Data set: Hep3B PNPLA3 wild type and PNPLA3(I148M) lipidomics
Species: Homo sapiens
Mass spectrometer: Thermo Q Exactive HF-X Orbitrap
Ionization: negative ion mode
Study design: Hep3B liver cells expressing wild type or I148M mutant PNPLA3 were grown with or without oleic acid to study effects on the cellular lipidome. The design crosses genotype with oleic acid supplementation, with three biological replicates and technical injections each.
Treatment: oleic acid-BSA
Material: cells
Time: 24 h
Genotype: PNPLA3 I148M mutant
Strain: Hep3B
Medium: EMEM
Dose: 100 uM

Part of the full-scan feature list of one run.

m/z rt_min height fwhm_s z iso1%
368.8894 20.04 5.6e4 8 - -
401.9254 20.04 5.4e4 5 - -
715.6140 20.04 5.3e4 8 - -
763.6056 20.04 5.2e4 5 - -
793.6295 20.04 5.2e4 5 - -
582.8806 20.04 4.9e4 5 - -
762.6026 20.04 4.8e4 11 - -
369.9648 20.04 4.3e4 8 - -
376.9038 20.04 3.9e4 7 - -
229.1442 20.04 3.8e4 35 - -
514.4542 20.04 3.8e4 24 - -
452.9227 20.06 3.3e5 9 - -
504.9364 20.06 1.4e5 7 - -
274.9766 20.06 1.4e5 9 - -
436.9493 20.06 7.3e4 8 - -
597.5461 20.06 4.3e4 12 - -
457.0775 20.06 4.3e4 7 - -
273.9803 20.06 4.0e4 4 - -
249.0318 20.07 2.3e5 19 - -
371.9010 20.07 5.5e4 32 - -
300.9018 20.07 3.8e4 11 - -
248.9449 20.09 3.1e5 36 - -
248.8848 20.09 2.1e5 9 - -
248.9691 20.09 1.4e5 10 - -
479.1612 20.09 1.1e5 86 - -
248.9797 20.09 1.0e5 16 - -
214.3671 20.09 6.0e4 9 - -
531.4085 20.09 4.6e4 126 - -
212.9646 20.09 4.5e4 46 - -
744.5983 20.09 4.3e4 21 - -
265.9506 20.09 3.9e4 10 - -
439.8880 20.09 3.9e4 6 - -
942.8489 20.10 9.3e4 4 1 61
1444.0259 20.10 4.8e4 9 1 87
291.0334 20.12 4.4e4 32 - -
359.0707 20.13 7.5e4 37 - -
942.7402 20.13 4.7e4 5 - -
977.7816 20.15 3.7e5 5 1 65
362.9411 20.15 1.6e5 64 1 16
228.9634 20.15 4.2e4 70 - -
925.7505 20.16 3.2e5 6 1 61
226.9656 20.16 2.7e5 48 - -
215.1284 20.16 4.5e4 59 - -
285.9087 20.16 4.4e4 26 - -
899.7345 20.18 4.6e4 4 - -
242.1760 20.19 6.9e4 15 1 20
856.7631 20.19 5.1e4 3 1 55
217.0001 20.21 5.4e4 8 - -
218.9960 20.21 3.9e4 10 - -
849.7191 20.22 2.2e5 5 1 60
215.0046 20.22 7.4e4 14 - -
891.7218 20.22 7.1e4 6 1 74
257.0518 20.24 3.9e4 23 - -
1003.7974 20.25 1.8e5 5 1 70
225.0073 20.25 1.1e5 14 - -
227.9666 20.25 4.2e4 61 - -
977.7819 20.27 2.9e5 5 1 81
336.9415 20.27 1.2e5 15 1 19
299.0262 20.27 4.4e4 23 - -
396.9675 20.33 4.4e4 19 - -
248.9695 20.34 1.2e5 8 1 28
214.3702 20.34 7.3e4 14 - -
407.1686 20.34 6.2e4 20 - -
272.0193 20.34 4.0e4 23 - -
695.6553 20.34 3.8e4 20 - -
1484.0556 20.36 6.4e4 10 1 89
202.9392 20.36 5.1e4 12 - -
538.9596 20.36 4.5e4 20 - -
241.9959 20.36 4.2e4 8 - -
369.3371 20.36 4.0e4 6 - -
555.4986 20.37 2.3e5 22 1 41
953.7818 20.37 2.2e5 5 1 77
622.6226 20.37 7.6e4 24 - -
513.4513 20.37 6.9e4 24 - -
468.8965 20.37 6.5e4 21 - -
735.5813 20.37 5.6e4 18 1 49
394.8920 20.37 4.4e4 14 - -
1433.0268 20.37 4.2e4 15 - -
368.9615 20.39 3.5e5 19 - -
527.4668 20.39 2.7e5 22 1 44
204.9699 20.39 1.9e5 20 - -
583.5303 20.39 1.5e5 21 1 52
611.5620 20.39 1.3e5 22 - -
238.9316 20.39 1.2e5 21 - -
504.9366 20.39 1.1e5 7 - -
639.5931 20.39 7.8e4 20 - -
1459.0424 20.39 7.5e4 14 1 66
357.0113 20.39 6.9e4 21 - -
814.6010 20.39 4.2e4 20 - -
588.8973 20.39 4.1e4 5 - -
727.6003 20.39 4.1e4 23 - -
210.9986 20.39 4.1e4 19 - -
297.0589 20.39 4.1e4 18 - -
300.9018 20.39 3.8e4 15 - -
452.9226 20.40 3.4e5 19 - -
378.9183 20.40 3.1e5 21 - -
499.4354 20.40 1.9e5 23 1 40
306.9190 20.40 1.3e5 19 - -
446.9057 20.40 1.3e5 20 - -
400.9092 20.40 1.2e5 19 - -
